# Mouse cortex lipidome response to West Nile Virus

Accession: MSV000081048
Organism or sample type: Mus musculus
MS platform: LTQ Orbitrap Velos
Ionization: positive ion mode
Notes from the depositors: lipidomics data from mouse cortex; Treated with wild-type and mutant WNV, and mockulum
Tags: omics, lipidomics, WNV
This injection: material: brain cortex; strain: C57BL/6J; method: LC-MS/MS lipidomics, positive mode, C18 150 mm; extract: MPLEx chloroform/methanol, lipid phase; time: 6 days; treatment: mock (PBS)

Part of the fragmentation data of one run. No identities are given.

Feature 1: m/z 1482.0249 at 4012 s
moz: [601.458,602.525,603.649,604.611,605.661,606.590,607.603,875.495,876.537,877.499,878.521,879.490,880.520,881.648,882.724,901.599,1463.973,1465.219]
intensity: [23,40,32,61,23,7,19,13,53,93,100,92,75,25,7,8,15,9]

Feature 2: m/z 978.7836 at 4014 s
moz: [264.300,478.446,496.435,548.687,628.532,657.581,663.928,740.692,753.756,863.328,915.796,921.570,935.892,943.931,949.585,960.005,961.000,963.099]
intensity: [22,21,11,12,10,10,10,15,18,19,31,12,34,10,21,32,100,20]

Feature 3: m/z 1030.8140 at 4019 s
moz: [623.672,627.578,748.629,766.313,767.663,774.349,775.556,881.752,912.151,932.896,974.025,974.832,995.223,1000.907,1006.387,1011.894,1013.603,1015.241]
intensity: [39,46,62,21,44,24,37,32,46,76,50,100,35,40,60,25,55,40]

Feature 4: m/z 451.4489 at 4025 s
moz: [359.360,361.425,377.352,379.382,397.362,433.421]
intensity: [6,5,14,5,100,5]

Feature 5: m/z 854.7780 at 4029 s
moz: [221.057,386.222,508.450,657.631,694.843,757.592,762.783,782.594,795.634,818.999,835.969,837.045,837.839]
intensity: [42,26,43,33,13,27,30,23,100,64,69,24,28]

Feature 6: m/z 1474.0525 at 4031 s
moz: [95.085,195.002,256.956,265.252,274.969,278.940,285.925,339.286,469.308,477.385,575.505,577.512,597.492,601.521,603.534,625.518,1297.966,1403.503]
intensity: [6,4,10,6,100,8,4,5,5,5,17,7,7,6,9,8,15,5]

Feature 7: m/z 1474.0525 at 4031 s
moz: [575.594,577.556,597.525,601.590,603.564,623.547,625.505,849.431,851.533,853.581,871.455,873.569,875.556,877.581,881.575,897.533,898.527,899.512]
intensity: [31,12,9,8,16,8,15,66,25,11,53,16,21,43,10,48,7,100]

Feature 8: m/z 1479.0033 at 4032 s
moz: [578.587,601.591,602.578,603.560,604.571,605.532,851.504,852.583,853.514,858.565,859.513,875.537,876.529,877.520,878.529,879.529,901.768,902.680]
intensity: [3,29,32,43,34,9,4,5,4,5,4,53,97,100,92,40,4,7]

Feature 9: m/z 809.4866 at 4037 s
moz: [184.073,187.019,443.504,511.499,525.083,529.659,571.834,601.620,629.638,631.587,647.706,717.954,751.738,781.490,784.336,790.810,792.024,792.772]
intensity: [6,4,4,4,4,4,6,4,100,19,20,7,8,7,3,4,13,3]

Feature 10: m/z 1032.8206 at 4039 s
moz: [420.286,487.595,566.470,699.817,718.566,776.699,793.780,847.295,849.888,855.488,894.899,944.974,972.915,973.782,993.552,1003.031,1015.512,1016.231]
intensity: [32,49,40,37,43,61,56,41,60,64,40,100,77,35,49,34,50,39]

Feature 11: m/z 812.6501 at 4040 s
moz: [184.051,207.972,436.480,605.583,627.489,631.599,632.624,633.457,634.723,649.799,650.786,714.656,725.524,753.762,769.573,770.640,794.668,795.554]
intensity: [30,28,26,64,87,23,100,21,21,25,56,70,70,27,25,20,70,54]

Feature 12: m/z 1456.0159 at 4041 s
moz: [575.593,577.553,578.628,579.613,603.691,604.719,605.751,834.088,850.510,851.519,852.493,853.536,860.602,876.503,877.554,878.628,879.536,880.607]
intensity: [10,13,24,10,29,30,15,7,16,46,100,46,7,6,29,85,41,26]
